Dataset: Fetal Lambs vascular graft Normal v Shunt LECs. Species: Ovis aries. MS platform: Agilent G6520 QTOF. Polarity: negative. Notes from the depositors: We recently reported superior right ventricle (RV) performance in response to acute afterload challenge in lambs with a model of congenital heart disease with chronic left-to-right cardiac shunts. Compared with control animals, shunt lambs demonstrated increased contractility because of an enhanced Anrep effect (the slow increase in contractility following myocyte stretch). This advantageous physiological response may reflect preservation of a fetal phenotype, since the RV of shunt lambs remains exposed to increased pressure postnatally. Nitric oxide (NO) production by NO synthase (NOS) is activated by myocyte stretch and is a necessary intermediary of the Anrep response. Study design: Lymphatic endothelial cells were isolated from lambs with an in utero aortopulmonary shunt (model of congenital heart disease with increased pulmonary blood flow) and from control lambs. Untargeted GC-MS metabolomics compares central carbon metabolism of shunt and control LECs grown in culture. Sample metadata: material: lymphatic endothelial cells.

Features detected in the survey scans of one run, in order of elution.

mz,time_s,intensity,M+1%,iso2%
532.961,746,3.3e3,-,-
372.012,746,2.9e3,-,-
172.953,746,2.8e3,-,-
154.943,746,2.7e3,-,-
296.907,746,2.6e3,-,-
337.050,746,2.2e3,-,-
611.908,746,1.9e3,-,-
469.010,746,1.8e3,-,-
543.932,746,1.7e3,-,-
461.938,747,2.6e3,-,-
737.810,747,1.8e3,-,-
604.843,747,1.4e3,-,-
888.819,747,1.4e3,-,-
358.009,748,2.0e3,-,-
414.033,748,1.8e3,-,-
318.018,748,1.7e3,-,-
593.897,748,1.7e3,-,-
604.872,748,1.5e3,-,-
761.285,748,1.3e3,-,-
272.950,749,4.4e3,-,-
718.733,749,3.3e3,-,-
456.820,749,1.6e3,-,-
276.007,751,2.9e3,-,-
259.976,751,2.1e3,-,-
895.768,751,1.5e3,-,-
471.905,751,1.5e3,-,-
174.828,752,1.7e3,-,-
583.952,752,1.6e3,-,-
529.944,753,1.8e3,-,-
329.985,753,1.7e3,-,-
559.989,753,1.3e3,-,-
553.908,754,2.0e3,-,-
519.997,754,1.9e3,-,-
607.907,754,1.4e3,-,-
560.975,754,1.3e3,-,-
372.025,755,3.4e3,-,-
447.943,755,2.5e3,-,-
228.048,755,2.5e3,-,-
501.949,755,2.3e3,-,-
567.921,755,2.0e3,-,-
910.780,755,1.8e3,-,-
274.993,755,1.5e3,-,-
102.056,755,1.4e3,-,-
843.807,755,1.4e3,-,-
307.978,755,1.3e3,-,-
610.965,756,4.6e3,-,-
315.079,756,4.6e3,-,-
716.927,756,3.2e3,-,-
461.957,756,3.2e3,-,-
437.996,756,3.1e3,-,-
505.916,756,3.0e3,33,-
782.902,756,2.9e3,-,-
611.881,756,2.4e3,-,-
228.049,756,2.4e3,-,-
495.459,756,2.2e3,-,-
400.792,756,2.2e3,-,-
532.982,756,2.1e3,-,-
505.982,756,2.0e3,-,-
634.411,756,2.0e3,-,-
543.954,756,1.8e3,-,-
813.353,756,1.7e3,-,-
601.425,756,1.6e3,-,-
696.014,756,1.5e3,-,-
623.946,756,1.5e3,-,-
822.892,756,1.4e3,-,-
625.961,756,1.4e3,-,-
866.343,756,1.4e3,-,-
550.059,756,1.3e3,-,-
399.035,757,4.5e3,-,-
803.812,757,3.7e3,-,-
395.987,757,3.7e3,-,-
538.900,757,3.1e3,-,-
654.406,757,2.4e3,-,-
548.442,757,2.3e3,-,-
447.947,757,2.1e3,-,-
581.428,757,2.1e3,41,-
761.986,757,2.1e3,-,-
888.862,757,1.9e3,-,-
390.411,757,1.9e3,-,-
846.340,757,1.7e3,-,-
656.024,757,1.7e3,-,-
793.357,757,1.6e3,-,-
285.997,757,1.6e3,-,-
454.027,757,1.6e3,-,-
475.463,757,1.5e3,-,-
440.009,757,1.3e3,-,-
486.424,757,1.3e3,-,-
867.958,757,1.2e3,-,-
631.876,758,3.8e3,-,-
452.936,758,3.7e3,-,-
558.901,758,3.2e3,-,-
332.033,758,3.2e3,-,-
410.407,758,2.9e3,-,-
644.865,758,2.6e3,-,-
381.971,758,2.5e3,-,-
528.447,758,2.2e3,-,-
687.393,758,2.2e3,-,-
487.933,758,2.1e3,-,-
750.829,758,2.0e3,-,-
740.375,758,2.0e3,-,-
